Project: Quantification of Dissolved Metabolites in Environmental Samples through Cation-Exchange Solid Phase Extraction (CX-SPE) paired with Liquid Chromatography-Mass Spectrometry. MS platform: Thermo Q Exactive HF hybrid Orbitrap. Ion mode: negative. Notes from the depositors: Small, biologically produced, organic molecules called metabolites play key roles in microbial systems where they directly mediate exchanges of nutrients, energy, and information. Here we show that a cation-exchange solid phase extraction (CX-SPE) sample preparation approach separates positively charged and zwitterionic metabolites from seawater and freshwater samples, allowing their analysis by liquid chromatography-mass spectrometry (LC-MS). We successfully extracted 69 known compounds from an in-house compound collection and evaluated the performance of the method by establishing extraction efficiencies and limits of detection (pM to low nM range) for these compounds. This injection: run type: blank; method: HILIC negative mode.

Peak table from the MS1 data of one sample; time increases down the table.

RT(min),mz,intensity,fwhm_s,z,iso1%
8.99,108.019,1.0e5,5,-,-
8.99,212.017,7.1e4,64,-,-
8.99,219.175,5.2e4,85,-,-
8.99,160.062,4.9e4,7,-,-
8.99,120.019,4.0e4,6,-,-
8.99,129.018,3.7e4,16,-,-
8.99,150.030,3.6e4,21,-,-
9.00,186.078,1.7e5,6,-,-
9.00,90.009,1.6e5,5,-,-
9.00,172.062,1.3e5,5,-,-
9.00,177.077,1.2e5,6,-,-
9.00,190.073,7.9e4,7,-,-
9.00,135.067,7.8e4,10,-,-
9.00,202.073,7.7e4,5,-,-
9.00,185.082,6.8e4,5,-,-
9.00,156.056,6.3e4,8,-,-
9.00,174.078,6.2e4,8,-,-
9.00,61.027,6.0e4,8,-,-
9.00,238.128,4.1e4,19,-,-
9.02,78.966,2.2e5,434,-,-
9.02,147.067,1.9e5,6,-,-
9.02,189.077,1.7e5,6,-,-
9.02,133.040,1.0e5,8,-,-
9.02,123.970,8.6e4,10,-,-
9.02,116.024,7.6e4,11,-,-
9.02,237.090,6.3e4,8,-,-
9.02,228.089,6.3e4,5,-,-
9.02,174.067,5.7e4,6,-,-
9.02,95.060,3.9e4,10,-,-
9.02,191.093,3.9e4,6,-,-
9.02,234.042,3.7e4,13,-,-
9.02,112.014,3.6e4,9,-,-
9.02,102.019,3.6e4,9,-,-
9.02,242.104,3.5e4,28,-,-
9.04,127.075,9.5e4,17,-,-
9.05,113.060,5.8e4,23,-,-
9.07,377.983,3.8e4,45,-,-
9.08,230.013,5.3e4,10,-,-
9.08,94.963,4.8e4,31,-,-
9.08,208.042,3.7e4,6,-,-
9.10,176.997,8.1e4,10,-,-
9.10,61.036,5.8e4,22,-,-
9.10,227.143,4.8e4,33,-,-
9.11,79.956,2.2e5,103,-,-
9.11,167.053,1.3e5,19,-,-
9.13,212.133,5.9e4,27,-,-
9.14,90.009,1.8e5,6,-,-
9.14,116.024,1.2e5,6,-,-
9.14,89.013,8.4e4,5,-,-
9.14,158.046,5.6e4,21,-,-
9.14,156.056,5.5e4,12,-,-
9.14,204.089,4.8e4,7,-,-
9.14,199.062,3.6e4,15,-,-
9.16,161.083,5.7e4,21,-,-
9.16,140.046,4.5e4,22,-,-
9.16,142.040,4.0e4,13,-,-
9.16,243.100,3.4e4,11,-,-
9.18,229.072,4.8e4,122,-,-
9.19,134.894,7.5e4,10,-,-
9.19,61.017,5.9e4,11,-,-
9.19,74.961,5.6e4,13,-,-
9.19,122.071,4.1e4,17,-,-
9.19,146.054,3.8e4,8,-,-
9.19,243.088,3.8e4,39,-,-
9.19,118.951,3.3e4,13,-,-
9.21,289.909,4.0e4,11,-,-
9.23,122.035,1.6e5,11,-,-
9.23,134.864,1.1e5,12,-,-
9.23,268.902,7.6e4,10,-,-
9.23,94.924,7.5e4,9,-,-
9.23,287.912,7.4e4,18,-,-
9.23,226.010,5.2e4,15,-,-
9.23,139.050,5.1e4,13,-,-
9.23,364.890,5.1e4,12,-,-
9.23,160.062,4.7e4,6,-,-
9.23,211.931,4.6e4,12,-,-
9.24,288.909,2.1e5,13,-,-
9.24,214.081,1.9e5,13,-,-
9.24,224.013,1.5e5,10,-,-
9.24,169.833,1.2e5,9,-,-
9.24,172.062,1.0e5,10,-,-
9.24,92.927,9.7e4,9,-,-
9.24,136.862,6.5e4,10,-,-
9.24,76.987,5.0e4,11,-,-
9.24,120.019,4.3e4,10,-,-
9.24,230.105,3.6e4,9,-,-
9.26,132.867,1.6e5,13,-,-
9.26,167.836,1.2e5,8,-,-
9.27,96.969,1.8e5,13,-,-
9.27,209.934,9.6e4,13,-,-
9.27,171.831,7.9e4,9,-,-
9.27,93.044,7.5e4,13,-,-
9.27,61.027,6.1e4,18,-,-
9.27,259.936,4.2e4,11,-,-
9.29,196.065,1.7e5,19,-,-
9.29,177.981,1.1e5,8,-,-
9.29,98.966,6.6e4,13,-,-
9.29,329.978,4.4e4,12,-,-
9.29,264.006,4.2e4,9,-,-
9.30,135.029,8.3e4,21,-,-
